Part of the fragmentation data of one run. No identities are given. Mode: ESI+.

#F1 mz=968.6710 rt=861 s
(250.1690,2%)
(369.2628,2%)
(449.3148,2%)
(512.8146,2%)
(656.4097,3%)
(657.1401,2%)
(667.5162,2%)
(674.8426,4%)
(717.4677,4%)
(721.7981,3%)
(775.8275,2%)
(829.4969,2%)
(885.3694,2%)
(912.9927,2%)
(925.6706,2%)
(940.5276,2%)
(967.1411,3%)
(968.6669,100%)

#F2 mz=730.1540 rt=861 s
(139.0672,41%)
(186.1210,39%)
(208.1604,46%)
(277.1955,39%)
(363.1943,100%)
(403.2716,59%)
(417.2469,76%)
(418.2529,39%)
(428.2199,39%)
(437.3134,43%)
(441.7182,67%)
(454.2583,48%)
(483.2907,52%)
(512.3093,48%)
(645.5663,46%)
(648.9438,72%)
(653.6946,57%)
(669.5682,39%)
(676.5464,50%)
(684.7416,57%)
(702.4720,65%)
(726.6386,39%)

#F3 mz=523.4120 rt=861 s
(151.0898,47%)
(208.0325,55%)
(212.1734,47%)
(223.0582,47%)
(259.1967,71%)
(268.2531,50%)
(268.2700,100%)
(281.2942,53%)
(282.2128,55%)
(285.2939,55%)
(286.2925,55%)
(299.3434,53%)
(313.3094,53%)
(441.3372,53%)
(442.2552,50%)
(442.7911,79%)
(483.3328,50%)
(496.2281,53%)

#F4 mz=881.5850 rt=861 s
(117.0903,7%)
(175.1383,5%)
(215.1603,4%)
(233.1831,4%)
(238.1530,6%)
(262.1964,8%)
(262.2089,3%)
(291.2154,4%)
(291.7184,4%)
(312.7612,4%)
(392.1864,4%)
(405.2946,9%)
(425.3380,3%)
(426.3187,4%)
(655.4489,5%)
(692.1188,6%)
(697.4946,4%)
(721.8026,4%)
(760.2844,4%)
(832.5098,4%)
(847.0956,4%)
(881.5950,100%)

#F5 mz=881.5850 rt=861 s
(60.0578,5%)
(101.0552,3%)
(101.0630,3%)
(117.0920,5%)
(176.1401,5%)
(195.1452,4%)
(214.1340,2%)
(233.1721,3%)
(278.2359,3%)
(367.2628,3%)
(373.1053,3%)
(441.0643,3%)
(465.3314,3%)
(580.4105,4%)
(584.2867,3%)
(691.5242,3%)
(767.6090,3%)
(845.6198,8%)
(856.6803,3%)
(860.6392,3%)
(863.7292,3%)
(881.5869,100%)

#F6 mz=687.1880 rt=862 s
(112.1136,8%)
(147.0665,7%)
(175.1403,10%)
(207.0347,8%)
(209.0346,10%)
(221.0907,16%)
(222.0790,7%)
(343.0187,22%)
(344.0105,15%)
(355.0699,11%)
(356.0701,14%)
(357.0648,18%)
(357.0762,14%)
(400.9964,8%)
(429.0814,10%)
(430.0901,48%)
(431.0871,33%)
(431.1044,33%)
(432.0916,100%)
(433.0722,7%)
(433.0827,12%)
(563.3911,9%)

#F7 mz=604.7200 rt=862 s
(69.0455,10%)
(121.1027,19%)
(417.7933,11%)
(437.2106,11%)
(504.4245,11%)
(564.4843,21%)
(583.8966,11%)
(588.6065,26%)
(593.6252,23%)
(604.7225,100%)

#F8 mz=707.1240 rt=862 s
(117.0873,2%)
(176.1363,3%)
(191.1745,2%)
(255.2405,3%)
(287.0952,9%)
(325.3139,2%)
(348.2401,3%)
(401.3157,2%)
(452.3343,4%)
(480.3610,3%)
(593.3578,3%)
(594.7510,3%)
(621.4971,3%)
(625.5154,2%)
(661.4614,7%)
(662.4229,3%)
(662.4396,2%)
(663.4553,7%)
(678.4440,3%)
(679.4565,4%)
(682.5850,8%)
(707.1298,100%)

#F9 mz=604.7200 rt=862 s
(81.0706,80%)
(89.0647,70%)
(157.1213,80%)
(391.2651,60%)
(427.4109,67%)
(440.3914,100%)
(479.3257,60%)

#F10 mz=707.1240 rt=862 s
(59.0524,28%)
(209.1514,13%)
(235.1430,9%)
(238.1488,8%)
(251.1817,20%)
(319.2184,13%)
(325.3117,9%)
(392.9992,8%)
(431.7906,10%)
(461.0471,9%)
(483.0971,11%)
(490.6892,8%)
(534.4135,9%)
(551.3248,8%)
(567.9885,10%)
(577.4906,12%)
(591.4103,22%)
(607.3845,43%)
(663.4421,14%)
(663.6196,9%)
(667.4473,38%)
(707.1210,100%)

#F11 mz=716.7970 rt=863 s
(81.0286,80%)
(97.0629,100%)
(133.0818,53%)
(221.1921,60%)
(323.1466,45%)
(340.2549,47%)
(387.7283,63%)
(459.2738,47%)
(563.3765,63%)
(605.4938,55%)
(616.5324,70%)
(623.3653,83%)
(635.3951,60%)
(649.5720,68%)
(688.1259,45%)

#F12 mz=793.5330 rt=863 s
(157.1259,70%)
(228.1598,82%)
(312.7711,100%)
(359.3635,38%)
(369.3271,40%)
(404.2350,36%)
(464.3617,54%)
(516.2946,44%)
(524.6418,48%)
(536.4166,58%)
(539.2167,74%)
(550.4883,40%)
(573.6760,38%)
(577.3635,42%)
(621.4091,38%)
(634.7646,46%)
(694.6844,48%)
(708.7202,40%)
(731.2953,42%)
(770.8466,40%)
(771.9507,90%)
(779.3951,36%)

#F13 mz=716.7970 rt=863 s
(173.1113,2%)
(207.1461,3%)
(215.1442,3%)
(254.1326,3%)
(403.2725,7%)
(411.3145,3%)
(440.3332,3%)
(444.3326,3%)
(492.0894,3%)
(525.3020,3%)
(564.3820,4%)
(716.8042,100%)

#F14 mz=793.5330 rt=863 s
(81.0327,31%)
(105.0714,20%)
(117.0927,23%)
(175.1307,18%)
(238.1782,21%)
(346.8020,20%)
(410.2581,20%)
(445.4435,28%)
(522.3017,20%)
(528.3365,39%)
(544.7418,22%)
(587.2228,18%)
(650.4500,31%)
(671.5730,46%)
(673.4423,28%)
(690.3636,23%)
(694.5840,54%)
(708.4998,19%)
(718.4996,20%)
(739.6407,23%)
(770.8333,100%)
(771.4684,22%)

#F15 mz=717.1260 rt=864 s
(101.1002,51%)
(108.0935,49%)
(157.0970,60%)
(179.1161,81%)
(197.1795,63%)
(211.1723,49%)
(219.0690,95%)
(239.1775,65%)
(241.1004,49%)
(281.1890,100%)
(377.2339,42%)
(387.3171,42%)
(403.6784,42%)
(545.1849,60%)
(628.4100,65%)
(631.3672,53%)
(631.9034,53%)
(634.9363,49%)
(674.4338,42%)
(676.5090,44%)
(702.1900,58%)

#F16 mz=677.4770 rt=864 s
(100.8568,44%)
(123.1188,56%)
(193.0745,49%)
(202.1133,53%)
(207.1403,63%)
(223.8824,47%)
(233.1779,88%)
(236.1568,100%)
(255.2807,47%)
(449.2760,51%)
(545.4568,53%)
(561.0789,58%)
(584.4497,56%)
(592.4045,63%)
(595.9000,44%)
(614.5074,51%)
(631.4383,77%)
(632.6103,74%)
(635.9205,65%)
(638.3475,56%)
(649.4099,91%)
(654.7465,47%)

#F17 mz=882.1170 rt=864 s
(100.0761,24%)
(117.0929,75%)
(175.1377,100%)
(195.1441,48%)
(217.1474,22%)
(233.1771,39%)
(388.2370,24%)
(408.2934,31%)
(465.3622,35%)
(482.2388,30%)
(523.3874,24%)
(563.5056,24%)
(646.7957,33%)
(674.1205,27%)
(677.7739,25%)
(771.4992,39%)
(793.6556,27%)
(794.5654,28%)
(826.6268,24%)
(846.6326,33%)
(853.5641,43%)
(866.5584,28%)

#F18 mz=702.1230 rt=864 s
(133.0955,49%)
(151.1510,46%)
(173.1202,44%)
(219.1305,76%)
(253.2912,46%)
(289.1950,46%)
(404.3311,44%)
(459.7856,66%)
(504.3145,59%)
(612.4449,51%)
(662.3646,46%)
(666.4918,68%)
(677.4521,71%)
(682.1976,51%)
(685.6112,51%)
(685.7043,100%)
(695.4512,78%)

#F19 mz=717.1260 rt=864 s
(119.1083,100%)
(140.1111,49%)
(178.1235,42%)
(236.1784,47%)
(327.2717,60%)
(357.1670,62%)
(382.3258,51%)
(437.3066,44%)
(462.2878,87%)
(483.3260,44%)
(490.1068,44%)
(503.2980,87%)
(547.5235,42%)
(549.4336,64%)
(581.0804,73%)
(585.0699,53%)
(595.3837,47%)
(601.4332,47%)
(700.7111,89%)

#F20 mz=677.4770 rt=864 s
(169.0605,68%)
(238.1140,37%)
(280.2571,26%)
(320.1452,40%)
(373.1837,25%)
(391.3029,25%)
(417.3286,29%)
(419.0605,36%)
(449.2900,33%)
(509.4562,25%)
(522.4948,31%)
(524.4800,54%)
(531.4393,25%)
(534.6501,26%)
(545.4473,26%)
(549.4313,100%)
(576.7133,26%)
(633.4043,29%)
(656.6612,78%)
(660.2041,29%)
(666.0618,37%)

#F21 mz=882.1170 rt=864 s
(108.0817,29%)
(108.0929,100%)
(121.0975,26%)
(140.1244,37%)
(155.1031,26%)
(175.1207,24%)
(215.1669,34%)
(233.1831,30%)
(262.1977,51%)
(309.6973,26%)
(319.1782,29%)
(459.3462,37%)
(558.4313,45%)
(590.0569,41%)
(639.1952,26%)
(659.0547,29%)
(700.5214,37%)
(706.4971,29%)
(731.8658,46%)
(757.8012,69%)
(809.5161,95%)
(818.6208,33%)

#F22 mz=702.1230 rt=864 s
(127.1343,12%)
(131.0705,9%)
(157.0183,8%)
(177.1133,11%)
(220.9821,10%)
(222.1343,8%)
(225.1479,18%)
(273.1702,8%)
(319.2567,9%)
(425.2910,14%)
(474.2716,9%)
(519.8166,11%)
(536.3401,9%)
(583.0789,11%)
(590.3853,10%)
(600.5671,13%)
(646.4550,9%)
(652.5149,10%)
(670.0935,11%)
(692.2969,12%)
(692.4379,9%)
(702.1222,100%)

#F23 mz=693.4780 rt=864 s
(115.1134,24%)
(155.1423,22%)
(173.1472,21%)
(175.1309,22%)
(185.0220,21%)
(222.2010,22%)
(233.1778,21%)
(235.1623,27%)
(239.1591,21%)
(327.2547,40%)
(405.3123,29%)
(405.3259,27%)
(406.3192,20%)
(438.1200,26%)
(463.3784,33%)
(514.4057,20%)
(539.4491,28%)
(541.0450,20%)
(549.3874,100%)
(550.3936,57%)
(609.5192,24%)
(675.5062,33%)

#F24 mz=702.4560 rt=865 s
(111.0343,2%)
(113.0570,2%)
(173.1622,2%)
(225.2253,5%)
(293.2074,2%)
(332.2265,2%)
(361.3268,8%)
(398.9926,3%)
(448.9960,5%)
(488.4352,3%)
(590.3727,5%)
(603.3535,6%)
(657.6284,3%)
(661.2856,2%)
(661.3787,3%)
(663.0037,2%)
(663.3972,2%)
(667.6074,3%)
(681.7026,2%)
(686.5660,3%)
(689.1379,4%)
(702.4636,100%)

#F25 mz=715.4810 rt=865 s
(186.1195,75%)
(309.0993,64%)
(367.2330,52%)
(404.2545,91%)
(430.7918,45%)
(433.2637,45%)
(438.2772,48%)
(458.3508,70%)
(481.3593,45%)
(483.7212,48%)
(532.3389,75%)
(551.4312,93%)
(564.3773,55%)
(623.3936,57%)
(628.3906,48%)
(653.3918,50%)
(659.4735,61%)
(695.0375,64%)
(696.0946,55%)
(697.8544,75%)
(698.6662,89%)
(715.4900,100%)

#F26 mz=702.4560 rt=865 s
(134.0862,29%)
(177.0955,23%)
(223.1346,31%)
(259.1988,24%)
(294.6966,100%)
(367.2741,33%)
(373.1205,21%)
(382.3680,26%)
(415.2560,24%)
(416.3103,62%)
(441.9815,21%)
(443.6546,23%)
(493.0201,23%)
(499.5387,24%)
(503.3018,90%)
(504.3210,24%)
(536.6929,89%)
(565.3323,30%)
(597.5762,30%)
(598.9786,21%)
(614.4557,36%)
(684.6019,24%)

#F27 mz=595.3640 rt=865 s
(157.1252,50%)
(238.1645,54%)
(294.8589,44%)
(337.1994,100%)
(385.4108,36%)
(396.4121,46%)
(513.4047,100%)
(577.4454,38%)

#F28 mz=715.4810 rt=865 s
(59.0461,30%)
(115.1130,28%)
(117.0923,73%)
(143.0898,30%)
(215.1524,39%)
(247.0424,28%)
(265.1587,45%)
(327.2518,32%)
(416.3127,35%)
(439.3708,28%)
(451.2992,41%)
(452.2787,34%)
(503.3281,31%)
(535.6390,28%)
(563.6504,66%)
(568.6778,31%)
(605.3968,30%)
(658.9424,100%)
(669.8504,35%)
(671.3854,38%)
(691.2061,45%)
(715.4734,81%)

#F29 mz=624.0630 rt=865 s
(135.1094,74%)
(206.1633,89%)
(220.1759,93%)
(295.1706,67%)
(326.2606,74%)
(351.2480,100%)
(409.3123,93%)
(411.3197,74%)
(447.0716,67%)
(457.0739,67%)
(466.2134,89%)
(479.2986,96%)
(579.2661,70%)
(606.1320,70%)
(624.0536,93%)

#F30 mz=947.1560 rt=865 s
(100.1167,4%)
(251.0434,6%)
(590.8770,8%)
(619.4424,3%)
(663.1115,4%)
(746.3528,6%)
(769.7630,6%)
(774.5703,2%)
(855.5671,3%)
(874.1597,3%)
(901.6794,3%)
(907.2521,3%)
(947.1443,100%)

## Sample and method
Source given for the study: cover crops
Preparation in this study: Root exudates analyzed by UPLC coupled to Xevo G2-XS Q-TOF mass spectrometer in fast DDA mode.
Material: root exudate
Title: CoverCrop RootExudates LCMS/MS DDA
Tags: cover crops
Accession: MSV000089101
